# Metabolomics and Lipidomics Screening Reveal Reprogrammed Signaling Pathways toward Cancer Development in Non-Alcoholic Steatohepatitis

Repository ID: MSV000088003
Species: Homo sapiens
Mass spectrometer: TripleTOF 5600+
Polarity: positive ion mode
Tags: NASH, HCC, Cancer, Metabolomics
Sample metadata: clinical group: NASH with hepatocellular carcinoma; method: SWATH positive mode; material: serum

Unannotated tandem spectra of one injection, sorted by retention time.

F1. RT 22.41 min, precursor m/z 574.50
279.2323 13
309.2794 17
391.3567 10
405.3717 9
503.4086 19
504.4131 10
521.4182 58
522.4230 29
539.4286 20
540.4327 9
550.6284 25
551.6345 12
553.3879 9
555.3442 12
557.3625 20
558.3655 8
559.3809 14
559.4692 14
560.3829 9
561.4108 100
562.4163 48
563.4241 18

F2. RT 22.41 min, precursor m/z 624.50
279.2324 33
309.2802 52
355.0695 28
573.4537 31
591.4641 47
597.3301 29
601.3754 25
601.4872 27
603.4041 44
603.5294 47
605.4156 62
606.4282 32
607.4412 34
609.4544 51
610.1801 45
613.4437 71
614.4455 40
615.3454 100
615.4464 30
616.3465 41
617.4519 43
619.4327 55

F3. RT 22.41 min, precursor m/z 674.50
184.0728 11
309.2765 9
311.2926 7
439.2054 8
495.2659 29
496.2662 14
551.3289 29
552.3282 14
607.3907 36
608.3915 21
650.4445 13
651.4521 19
652.4470 7
653.2913 7
661.3923 17
663.4514 100
664.4562 51
665.4556 25
666.4479 10
667.3960 6
669.3899 6
671.4125 8

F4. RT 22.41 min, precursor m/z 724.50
184.0730 100
311.2908 15
565.3021 18
639.3701 13
663.4576 24
664.4549 13
701.4102 57
701.5613 49
702.4107 20
702.5495 33
703.4265 17
703.5747 35
704.5777 19
705.5859 15
706.5274 14
713.4432 12
716.5377 21
717.4932 14
717.5474 12
719.4857 13
721.4965 20
722.5059 12

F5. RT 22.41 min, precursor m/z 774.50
184.0735 100
311.2924 29
751.4104 46
751.5983 15
752.4053 21
752.4979 32
753.4885 31
754.5238 19
755.5745 15
756.5540 78
757.5609 38
758.5560 27
759.4655 14
760.5826 21
761.5449 41
762.5271 22
765.5397 15
767.5513 24
768.5649 15
769.5543 26
770.5534 21
771.5312 17

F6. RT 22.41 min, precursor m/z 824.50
184.0743 29
311.2974 19
785.4599 6
797.5423 6
801.5335 6
802.5929 7
804.5464 20
805.5421 25
806.0453 10
806.5695 100
807.5774 59
808.5793 26
809.5742 7
812.5465 6
814.5919 12
816.5468 10
817.5704 12
818.5314 10
819.5358 17
820.5308 35
821.5246 24
822.5499 11

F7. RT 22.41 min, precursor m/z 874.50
311.2953 64
599.5098 28
603.5302 80
604.5452 30
850.5693 43
851.5480 100
852.5371 50
853.5444 51
854.5532 47
855.5715 51
856.5947 45
857.5277 32
860.5452 51
861.5618 29
863.5294 89
864.5605 29
868.6039 39
870.5710 41
871.5824 99
872.0853 65
872.5790 70
874.5103 48

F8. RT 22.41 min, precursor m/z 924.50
311.2988 22
627.5366 26
901.5208 100
902.5227 63
903.5327 50
904.5519 42
907.1049 28
907.5390 76
908.5393 39
909.5435 34
910.5955 23
911.4963 25
912.6127 45
913.5881 36
914.6346 32
915.5029 22
915.6100 60
916.1142 43
916.6245 27
918.6006 21
919.5692 25
920.6782 43

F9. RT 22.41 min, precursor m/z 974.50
469.3867 55
470.3888 27
491.3763 45
507.3386 77
508.3432 35
950.5772 43
951.5565 100
952.5521 60
953.5737 35
953.6488 41
954.5710 29
955.6071 59
956.6473 81
957.6417 75
958.6305 33
959.6340 51
960.1346 38
962.5813 26
963.4672 26
966.5840 35
969.5140 30
970.6376 26

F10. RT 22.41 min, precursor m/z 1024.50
469.3898 33
507.3416 44
521.4158 39
539.4334 29
556.4586 32
561.4106 50
577.3827 100
578.3829 45
579.3758 30
1000.6669 54
1001.6664 55
1002.6594 41
1003.6409 33
1007.5845 25
1009.5617 27
1013.5995 44
1014.1140 31
1015.7170 27
1017.6597 55
1021.5953 63
1022.6446 41
1022.7065 35

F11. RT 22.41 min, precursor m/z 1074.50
521.4191 100
522.4249 30
535.4078 16
539.4323 67
540.4265 31
556.4611 43
557.4677 17
561.4162 49
577.3912 30
615.3427 37
616.3506 15
1057.6626 21
1062.6733 22
1065.6615 55
1066.6375 34
1066.7621 27
1067.6505 35
1068.6660 23
1070.2163 16
1070.6313 18
1071.6328 14
1072.7583 16

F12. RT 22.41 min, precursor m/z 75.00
51.0236 6
52.0311 2
53.0035 16
53.0399 11
55.0552 8
56.0508 2
58.0297 3
58.0644 2
58.8723 3
59.0500 100
60.0451 38
60.0805 4
61.0371 14
65.0389 5
67.0554 4
68.0494 3
69.0458 16
69.0667 2
70.0656 5
71.0702 4
72.0424 5
72.0807 3

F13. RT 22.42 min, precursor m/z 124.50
55.0557 26
58.0657 23
59.0502 100
60.0467 26
65.0391 72
72.0808 26
73.0655 66
77.0382 65
79.0551 34
91.0545 40
93.0588 43
103.0530 24
106.0657 26
107.0737 29
108.0796 40
109.0108 52
109.0783 24
118.0868 32
120.0795 27
121.0300 29
121.0892 30
122.0958 65

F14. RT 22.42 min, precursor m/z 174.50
55.0541 8
57.0707 12
65.0379 6
73.0653 14
79.0548 7
91.0543 8
93.0638 13
102.0920 22
107.0799 6
121.0959 6
133.0905 8
134.0932 7
135.1081 12
149.0239 22
150.0317 10
158.0966 9
158.1548 100
159.1566 11
163.1306 10
164.1435 7
170.0968 13
172.1078 9

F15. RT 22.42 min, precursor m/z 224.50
55.0540 17
67.0537 16
81.0698 16
91.0536 14
93.0702 25
95.0846 19
107.0849 17
119.0850 19
129.0664 18
131.0856 15
133.1014 21
135.1151 23
145.1005 22
149.0234 92
163.1474 19
177.1255 18
205.1567 100
206.1612 34
207.1700 33
217.1063 16
219.1761 17
220.1785 34

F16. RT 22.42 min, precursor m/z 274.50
57.0707 4
67.0552 3
71.0855 3
81.0708 5
95.0865 6
107.0871 2
109.1030 3
121.0300 3
121.1037 4
135.1196 3
147.1182 2
149.0241 100
150.0272 13
158.1554 6
205.0872 7
245.2278 2
251.1994 4
255.2239 3
256.3037 6
263.2361 5
270.2823 30
271.2835 8

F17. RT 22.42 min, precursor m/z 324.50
69.0702 13
81.0701 13
95.0846 12
185.1177 23
241.1808 17
245.2283 12
263.2382 20
279.2397 13
281.2492 100
282.2532 22
291.2340 23
299.2594 15
304.3012 13
306.2806 15
307.2622 16
309.2384 13
312.3626 54
313.2746 70
313.3660 16
314.2790 17
315.2552 17
319.2807 14

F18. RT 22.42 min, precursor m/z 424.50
133.0959 13
171.1383 28
283.2616 12
375.3249 13
385.3097 25
387.3243 29
389.3416 25
391.3455 17
397.3470 21
401.3398 14
403.3478 36
404.3288 12
405.3724 92
406.3744 29
407.3421 21
411.3261 21
413.3425 34
414.3439 17
415.3582 100
416.3573 28
419.3367 15
421.3348 27

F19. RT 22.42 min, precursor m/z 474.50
263.2397 10
283.2657 6
291.2349 32
292.2383 7
309.2476 8
349.3481 16
367.3587 20
368.3631 7
397.3478 20
405.3740 8
415.3578 100
416.3640 46
417.3656 9
433.3681 66
434.3740 39
435.3754 9
447.3476 7
451.3798 16
452.3852 7
469.3896 36
470.3942 22
471.3954 8

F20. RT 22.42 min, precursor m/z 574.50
279.2322 12
309.2799 20
343.2643 8
379.2845 12
391.3566 13
405.3732 11
503.4093 28
504.4130 12
521.4188 62
522.4228 36
523.4299 11
539.4305 22
540.4338 10
550.6271 24
551.6304 11
555.3466 12
557.3645 17
559.3824 11
559.4679 15
561.4107 100
562.4158 45
563.4216 19

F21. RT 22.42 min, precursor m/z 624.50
279.2328 37
309.2800 49
573.4545 38
591.4645 58
597.3340 32
603.4036 34
603.5352 44
605.4209 63
606.4282 37
607.4445 40
608.4365 33
609.4600 41
610.1868 46
613.4503 72
614.4500 40
615.3451 100
615.4431 34
616.3465 34
617.3549 32
617.4515 33
619.4406 62
621.4128 35

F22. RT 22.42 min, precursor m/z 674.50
184.0725 9
309.2762 8
439.2000 7
495.2648 26
496.2674 12
551.3263 31
552.3303 15
607.3905 41
608.3931 21
650.4442 14
651.4457 16
652.4575 8
653.2928 13
653.4457 7
655.2958 6
658.4865 7
661.3953 13
663.4481 100
664.4562 54
665.4577 27
666.4495 7
672.5154 6

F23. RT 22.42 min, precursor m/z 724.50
184.0726 100
311.2927 14
565.2930 24
663.4509 28
701.4104 42
701.5544 57
702.4050 28
702.5496 32
703.4247 20
703.5719 31
704.4827 14
705.4719 13
706.4875 18
707.4820 20
708.5004 13
709.4885 12
713.4502 15
716.4944 19
717.4732 12
719.5022 14
721.5005 21
722.4967 14

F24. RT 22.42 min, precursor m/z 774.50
184.0733 100
311.2949 31
751.3954 64
752.4943 40
753.5001 14
754.5204 26
756.5508 73
757.5511 43
758.5541 18
759.5580 16
760.5722 33
761.5125 43
762.0127 17
762.5190 19
764.5455 15
765.5355 23
766.5362 20
766.6886 15
767.5533 28
768.5339 30
769.5472 28
770.5274 29

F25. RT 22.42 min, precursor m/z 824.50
184.0735 33
311.2964 19
312.2984 6
761.4528 6
785.4483 7
801.5811 7
804.5475 11
805.5475 24
806.0470 7
806.5722 100
807.5746 58
808.5720 28
809.5562 11
813.6002 8
815.5777 9
816.5669 7
817.5949 8
818.5203 7
819.5121 18
820.5231 38
821.5229 26
822.5270 12

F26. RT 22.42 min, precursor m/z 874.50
311.2946 53
603.5334 43
850.5562 20
851.5281 86
852.5494 47
853.5599 34
855.5704 38
857.5527 44
860.5312 28
862.6094 21
863.0627 19
863.5242 100
864.5146 24
865.5406 32
866.4971 21
867.5306 36
868.5150 31
868.5970 28
870.4807 35
871.5839 89
872.0770 71
872.5811 41

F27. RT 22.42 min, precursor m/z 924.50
311.2988 30
628.5455 18
901.5217 100
902.5208 46
903.5236 28
904.0622 18
904.5623 43
905.5403 18
907.1047 19
907.5428 60
908.5505 35
909.5562 31
911.5322 33
912.6008 52
913.4360 17
913.6115 33
914.6340 23
915.0286 20
915.6069 46
916.1025 44
916.6086 52
920.6905 34

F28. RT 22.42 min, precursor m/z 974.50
469.3860 51
491.3612 40
507.3351 57
508.3385 29
951.1024 32
951.5815 100
952.5558 41
954.6040 49
955.6101 33
956.6512 77
957.6460 46
958.5573 46
959.0546 32
959.6251 56
960.1376 39
960.6688 48
961.1310 34
963.4766 45
963.6321 30
965.4764 35
966.4888 40
970.5898 29

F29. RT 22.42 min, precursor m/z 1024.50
469.3892 34
521.4193 61
539.4295 42
556.4514 31
561.4107 49
577.3896 77
578.3840 50
1000.6724 100
1001.6616 91
1002.6783 41
1003.5845 35
1004.6702 33
1006.3978 33
1006.6102 52
1007.6175 31
1008.6472 32
1010.6405 40
1011.5784 32
1018.6923 38
1020.5505 41
1021.6017 47
1022.6207 50

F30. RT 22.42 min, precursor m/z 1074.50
521.4290 100
522.4233 30
539.4315 46
540.4249 23
545.2983 19
556.4559 39
557.4676 19
561.4120 62
562.4087 18
577.3835 27
599.3701 33
615.3409 20
616.3580 23
1051.6359 21
1051.7955 23
1053.6482 22
1064.1399 25
1065.6522 48
1067.6488 42
1067.7556 50
1068.6721 33
1072.7280 20

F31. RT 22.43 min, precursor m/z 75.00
51.0222 6
52.0346 3
53.0015 15
53.0369 22
54.0047 3
55.0533 5
56.0484 4
57.0340 3
58.0280 4
58.0647 3
58.8692 5
59.0480 100
60.0432 39
61.0260 8
61.0387 7
65.0378 8
68.0486 3
69.0425 32
70.0637 9
71.0670 4
72.0782 8
73.0642 7

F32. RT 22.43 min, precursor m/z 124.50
58.0651 20
59.0498 100
60.0452 29
65.0388 75
67.0502 25
72.0808 40
73.0655 71
77.0394 43
78.0357 22
91.0544 37
92.0506 20
93.0569 41
106.0663 41
107.0714 35
108.0835 46
109.0111 56
109.0771 24
111.0792 18
118.0869 29
120.0823 23
121.0306 36
122.0961 63

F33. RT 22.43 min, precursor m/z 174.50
57.0695 10
73.0636 10
91.0524 7
93.0629 10
102.0906 13
117.0630 8
121.0275 7
132.0784 6
135.0974 13
135.1162 6
147.0911 8
149.0233 20
149.1089 7
152.0661 6
152.1427 9
156.0795 7
158.0966 8
158.1530 100
159.1561 14
163.1277 10
170.0947 12
172.1047 8

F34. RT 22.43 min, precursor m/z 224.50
67.0544 16
79.0533 14
81.0701 15
93.0688 16
119.0843 13
121.1002 21
131.0834 18
133.0996 18
135.1156 19
145.1032 17
149.0219 71
153.1279 13
155.0787 13
161.1271 14
163.1487 21
189.1624 15
205.1576 100
206.1592 13
207.1730 22
217.1080 15
219.1745 24
220.1843 29

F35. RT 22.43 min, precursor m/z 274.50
57.0709 6
67.0550 4
69.0711 4
71.0861 3
81.0705 6
95.0867 6
107.0829 3
109.1017 4
121.0290 5
121.1018 3
123.1171 3
135.1184 3
149.0239 100
150.0270 10
158.1549 4
201.0516 3
205.0864 5
245.2257 4
256.3001 5
263.2380 4
270.2795 28
271.2829 7

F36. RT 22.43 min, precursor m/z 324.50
57.0707 18
69.0706 15
81.0700 27
95.0866 23
121.1014 18
149.1332 17
155.1438 16
185.1195 32
241.1826 22
245.2303 18
263.2399 38
281.2486 100
282.2544 31
291.2328 50
299.2571 19
306.2816 28
307.2582 20
309.2398 17
312.3645 55
313.2764 89
314.2812 24
315.2611 30

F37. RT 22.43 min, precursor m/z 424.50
133.0998 8
171.1379 16
185.1165 13
195.1268 9
307.2607 8
385.3121 16
387.3280 21
389.3415 20
397.3428 14
401.3388 18
403.3493 27
405.3712 73
406.3756 27
407.3356 21
411.3229 12
413.3389 29
414.3413 11
415.3564 100
416.3592 31
417.3600 11
419.3456 10
421.3334 21

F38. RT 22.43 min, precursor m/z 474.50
263.2374 9
283.2650 6
291.2345 30
292.2376 11
309.2466 8
349.3492 14
367.3599 19
368.3644 7
397.3493 18
398.3521 6
405.3733 6
415.3581 100
416.3646 74
417.3658 7
433.3686 54
434.3750 33
435.3772 9
451.3795 12
452.3836 6
469.3899 30
470.3954 19
471.3976 6

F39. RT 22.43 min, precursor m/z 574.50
279.2341 10
309.2812 21
379.2882 7
391.3600 7
405.3737 7
503.4126 18
504.4138 10
521.4211 44
522.4268 28
523.4305 10
539.4321 14
540.4359 7
550.6301 21
551.6334 9
553.3885 7
555.3482 12
557.3655 16
559.3816 8
559.4721 11
561.4130 100
562.4183 43
563.4240 17

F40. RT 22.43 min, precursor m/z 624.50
279.2317 35
309.2798 49
573.4473 31
591.4636 44
597.3302 28
601.3771 27
603.4062 39
603.5328 33
605.4155 53
606.4171 34
607.4340 45
609.4572 47
610.1827 40
613.4395 60
614.4429 34
615.3417 100
615.4445 30
616.3476 35
617.3497 34
617.4603 36
619.4516 46
621.4020 32

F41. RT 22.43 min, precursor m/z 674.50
184.0737 9
309.2767 8
381.1494 6
439.2054 8
495.2668 28
496.2707 8
551.3287 35
552.3308 16
607.3909 42
608.3943 19
650.4438 14
651.4479 15
652.4575 6
653.2923 9
653.4100 6
661.3992 13
662.4387 7
663.4520 100
664.4565 52
665.4586 22
666.4508 9
674.4954 5

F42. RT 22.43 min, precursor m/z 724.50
184.0730 100
311.2931 25
565.3050 26
639.3735 24
663.4548 27
664.4600 18
701.4020 37
701.5587 53
702.4095 27
702.5444 31
703.4147 14
703.5679 44
704.5679 20
705.4644 15
706.5432 14
707.5007 15
709.4939 17
713.4460 18
714.4720 17
717.4797 17
718.5295 16
721.5026 20

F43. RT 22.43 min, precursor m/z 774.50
184.0729 100
311.2944 29
751.4100 72
752.4062 29
752.4987 32
753.4891 35
754.5255 35
755.5110 14
756.5606 62
757.5613 34
758.2261 15
759.5438 20
760.5755 25
761.5249 41
762.5245 19
765.5459 24
766.5361 20
767.5469 41
768.5355 27
769.5414 14
770.5275 14
771.5355 27

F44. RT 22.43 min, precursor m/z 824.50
184.0737 27
311.2976 19
785.4459 7
801.6293 7
802.6354 7
803.5129 13
804.5448 10
804.5967 6
805.5374 22
806.0399 14
806.5695 100
807.5759 51
808.5806 23
814.5977 7
816.5273 9
817.5679 8
819.0447 8
819.5367 10
820.4902 9
820.5394 20
821.5306 14
822.5344 9

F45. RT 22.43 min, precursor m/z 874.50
311.2918 62
601.5129 28
603.5321 62
604.5369 35
850.5746 30
851.5464 77
852.5546 40
853.5560 63
854.5515 34
855.5870 46
856.5572 26
857.5718 32
860.5375 43
863.5193 65
863.5828 29
864.5436 44
868.5852 38
869.5768 34
870.5845 43
871.5677 100
872.0760 78
872.5769 88

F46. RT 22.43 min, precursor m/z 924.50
311.2922 18
901.5111 100
902.5275 61
903.5231 43
904.0534 17
904.5284 33
907.5291 56
908.5369 32
909.5256 26
910.5635 22
911.4961 25
911.5983 21
912.5016 17
912.6328 42
913.4645 21
913.6121 34
914.6325 21
915.6066 58
916.1072 49
916.6122 35
920.6972 22
924.5112 21

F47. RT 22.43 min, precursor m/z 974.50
469.3966 48
491.3658 45
507.3433 36
508.3513 24
950.5936 29
951.5510 87
952.5765 41
955.6355 26
956.6446 100
957.6634 53
958.6265 45
959.5133 21
959.6496 60
960.1080 21
960.6173 39
961.1249 21
961.6061 24
964.4772 36
966.5121 23
968.6185 25
970.6072 38
972.6130 31

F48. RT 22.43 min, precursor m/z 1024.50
309.2822 27
469.4004 27
521.4214 49
539.4229 36
561.4079 61
562.4219 28
577.3917 55
1000.6644 100
1001.6218 28
1001.6750 49
1003.0698 27
1003.6603 59
1006.6843 37
1007.5833 29
1011.6253 30
1015.6832 33
1016.3557 33
1016.7028 34
1018.6478 41
1021.6114 41
1022.6495 41
1022.7200 62

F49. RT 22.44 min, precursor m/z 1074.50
521.4168 82
522.4346 49
539.4269 80
540.4259 32
556.4576 56
561.4158 66
577.3881 24
599.3704 29
615.3420 38
617.3372 25
1054.7375 26
1056.3055 23
1059.6469 46
1060.6805 23
1061.2208 41
1062.6254 35
1065.6249 100
1066.6401 39
1067.6525 61
1067.7532 77
1068.7502 27
1071.7152 36

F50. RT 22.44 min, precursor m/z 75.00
50.0149 3
51.0235 7
52.0301 5
53.0022 20
53.0389 13
55.0557 4
56.0499 5
57.0342 2
58.0312 3
58.0655 6
59.0500 100
60.0448 53
61.0283 6
61.0393 8
65.0382 6
67.0526 3
68.0504 2
69.0445 19
70.0660 13
72.0462 5
72.0808 3
73.0690 3

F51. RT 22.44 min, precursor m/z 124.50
58.0666 36
59.0490 100
65.0383 66
72.0801 45
73.0644 57
77.0397 58
79.0555 23
81.0714 26
91.0532 23
92.0519 22
93.0578 35
106.0650 24
107.0717 32
108.0808 34
109.0110 41
114.0889 28
118.0837 29
119.0720 24
120.0813 25
121.0305 28
121.0869 25
122.0956 82

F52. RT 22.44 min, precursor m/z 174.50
57.0692 9
73.0632 8
91.0541 5
93.0559 8
102.0899 12
107.0845 6
121.0883 6
135.0997 9
149.0234 18
149.1124 6
150.1262 6
151.1065 6
152.1431 9
158.0964 11
158.1530 100
159.1570 13
163.0390 7
163.1253 9
170.0950 15
171.0969 5
171.1482 6
172.1059 7

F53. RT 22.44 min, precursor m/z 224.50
55.0524 17
81.0696 18
93.0696 21
95.0835 20
109.0971 17
121.0993 18
133.0990 25
135.0750 15
135.1167 23
145.0985 20
149.0215 100
155.0680 19
163.1471 20
177.0527 15
189.1612 15
204.1462 25
205.1572 90
207.1618 26
208.1501 16
217.1043 21
219.1709 23
220.1844 32

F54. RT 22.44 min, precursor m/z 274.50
57.0698 5
67.0543 5
69.0705 3
71.0861 3
81.0703 6
95.0864 5
109.1004 3
121.0290 4
121.1021 3
123.1180 3
133.1016 3
135.1177 3
149.0243 100
150.0277 8
158.1548 5
205.0869 6
245.2263 3
252.2319 3
256.2991 7
263.2396 7
270.2814 26
271.2853 7

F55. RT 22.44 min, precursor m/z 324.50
57.0687 13
81.0676 14
95.0835 16
147.0821 13
151.1019 14
155.1429 16
185.1156 28
241.1816 26
245.2251 21
263.2401 30
281.2488 100
282.2502 24
283.2506 16
291.2342 25
299.2597 22
304.2984 14
312.3617 64
313.2744 87
313.3700 19
314.2750 27
315.2654 20
319.2751 15

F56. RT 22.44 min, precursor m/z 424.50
133.1002 10
135.1159 10
171.1378 24
185.1189 11
195.1311 11
375.3257 12
385.3087 19
387.3276 30
389.3430 23
391.3434 11
397.3438 15
401.3416 12
403.3396 34
405.3723 68
406.3738 30
407.3226 13
411.3219 17
413.3405 25
415.3587 100
416.3607 23
417.3535 10
421.3406 20

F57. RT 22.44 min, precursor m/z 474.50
133.1010 7
263.2388 10
291.2337 40
292.2368 12
309.2461 12
349.3472 17
367.3590 25
368.3632 9
397.3484 22
405.3763 8
415.3575 100
416.3632 53
417.3667 9
433.3683 66
434.3740 41
435.3744 12
447.3510 7
451.3782 17
452.3864 7
469.3878 38
470.3945 25
471.3967 8

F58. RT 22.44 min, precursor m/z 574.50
279.2325 9
309.2798 20
343.2643 8
379.2861 11
391.3584 14
405.3727 10
503.4113 33
504.4123 15
521.4195 68
522.4246 44
523.4308 14
539.4319 26
540.4374 13
550.6293 19
551.6320 8
553.3861 7
555.3476 11
557.3627 12
559.4703 11
561.4117 100
562.4164 34
563.4249 13

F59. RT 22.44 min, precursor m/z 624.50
279.2303 65
309.2777 81
355.0700 49
573.4490 64
575.4651 39
591.4597 86
593.4772 47
603.5239 52
605.4157 85
606.4250 41
607.4412 41
609.4641 64
610.1796 61
611.1819 36
613.4365 97
614.4385 46
615.3423 100
615.4410 36
616.3392 36
617.4456 46
619.4221 75
621.4461 48

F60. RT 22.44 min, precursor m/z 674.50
184.0722 8
309.2776 7
311.2947 6
439.2011 8
495.2637 29
496.2662 12
551.3245 30
552.3271 15
607.3865 45
608.3900 20
650.4527 9
651.4490 12
652.4473 9
653.3016 5
655.4258 6
661.3967 11
663.4506 100
664.4552 54
665.4552 25
666.4527 10
667.4309 5
669.4265 5

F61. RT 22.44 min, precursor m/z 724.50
184.0743 100
311.2965 17
565.3066 36
639.3787 29
663.4523 31
664.4546 12
701.4076 56
701.5621 51
702.4100 32
702.5660 30
703.4257 14
703.5724 30
704.5765 13
707.5272 21
708.5242 14
709.4818 18
710.5093 13
713.4497 28
715.4420 15
717.4698 19
721.5088 25
722.5080 14

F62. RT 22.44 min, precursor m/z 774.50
184.0744 100
311.2970 36
751.4098 78
752.4084 34
752.5067 29
753.5004 31
754.5397 32
755.5249 15
756.5576 73
757.5514 41
758.5546 27
760.5684 27
761.5148 45
762.5309 17
763.5663 19
764.5458 16
765.5448 18
766.5314 21
767.5411 37
768.5449 26
769.5537 31
770.5564 15

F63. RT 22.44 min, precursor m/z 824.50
184.0744 30
311.2972 23
761.4472 8
785.4562 8
800.5693 6
801.5688 7
802.5849 6
803.5170 8
804.5569 8
805.5431 23
806.0411 11
806.5717 100
807.5740 53
808.5732 24
814.5497 8
816.5447 11
817.5602 11
818.5200 10
819.5043 18
820.5249 37
821.5292 23
822.5175 16
